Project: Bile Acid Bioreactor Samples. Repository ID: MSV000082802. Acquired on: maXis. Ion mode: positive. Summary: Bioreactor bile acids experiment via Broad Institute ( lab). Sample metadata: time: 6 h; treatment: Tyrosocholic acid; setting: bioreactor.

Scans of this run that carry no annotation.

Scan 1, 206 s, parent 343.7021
112.086 331
115.085 67
120.082 78
127.089 70
154.098 115
155.083 250
157.108 166
169.108 546
183.151 100
186.135 387
197.101 370
214.130 999
215.130 180
217.130 131
229.155 436
296.183 64
310.202 84
311.185 188

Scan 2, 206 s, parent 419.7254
133.059 72
155.082 223
183.150 310
184.151 45
211.146 51
213.087 203
214.088 43
217.134 272
230.114 999
231.117 97
240.171 80
245.126 136
246.130 63
252.131 215
337.223 246
338.228 51
365.218 180
399.201 194

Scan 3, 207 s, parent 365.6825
104.052 81
120.081 62
129.103 159
130.085 180
147.111 313
167.081 955
168.084 106
195.072 86
215.084 60
217.134 310
218.137 58
221.102 59
226.155 160
229.153 57
244.164 999
245.130 218
245.171 160
257.094 62

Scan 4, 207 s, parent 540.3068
86.096 25
155.118 60
169.134 29
183.113 64
200.139 746
201.143 74
215.139 999
216.141 99
228.134 184
230.115 28
244.131 25
280.202 26
308.197 90
316.183 84
365.219 29
391.234 27
409.244 72
537.302 66

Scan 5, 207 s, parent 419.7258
120.082 58
155.080 248
183.148 369
201.125 44
213.088 260
217.136 195
230.113 999
231.111 43
240.171 151
241.173 46
245.129 155
252.132 251
302.159 39
337.224 368
338.227 79
365.218 138
366.219 43
399.201 159

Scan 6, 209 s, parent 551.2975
86.092 44
183.151 37
186.126 49
200.138 625
201.126 120
213.127 42
215.139 356
216.142 42
222.121 39
228.134 137
229.155 248
230.158 42
316.187 48
325.182 39
326.207 999
327.212 114
437.744 56
438.240 59

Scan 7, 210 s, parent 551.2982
116.071 47
155.121 42
187.073 45
200.138 578
201.137 72
215.138 503
228.135 167
229.155 210
230.117 59
247.111 141
248.115 116
325.184 69
326.208 999
327.216 68
394.174 48
437.730 45
438.234 52
439.232 55

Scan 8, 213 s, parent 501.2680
127.086 80
136.075 150
155.081 171
169.135 154
181.100 145
197.132 189
213.089 136
215.139 999
216.143 82
226.118 165
229.154 107
230.112 760
272.161 270
273.162 82
292.129 210
325.186 83
421.168 108
468.248 91

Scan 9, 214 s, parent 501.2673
127.086 252
136.076 337
155.082 239
169.136 243
181.096 181
197.129 272
213.084 86
215.139 999
216.139 108
226.118 93
230.115 583
258.105 105
272.163 189
292.130 264
293.132 85
339.204 111
367.238 82
468.247 151

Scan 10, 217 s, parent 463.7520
98.061 103
101.075 82
120.079 83
148.060 146
169.134 157
197.128 258
217.132 151
227.102 102
229.154 113
233.161 130
245.115 999
246.130 107
294.183 77
308.194 80
342.179 179
427.272 91
441.239 109
455.272 197

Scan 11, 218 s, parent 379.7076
118.085 122
120.081 119
141.101 105
143.119 270
169.100 92
169.132 94
171.112 189
183.111 210
199.107 341
217.134 999
218.139 116
227.102 491
229.118 233
245.130 382
268.165 214
269.168 91
326.172 80
344.186 155

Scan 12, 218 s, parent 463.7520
101.073 90
120.080 55
169.133 107
181.097 55
195.111 48
197.128 114
198.131 48
201.128 54
217.135 94
226.116 56
245.115 999
246.116 89
294.183 62
342.182 126
358.213 58
427.273 65
441.250 111
455.261 131
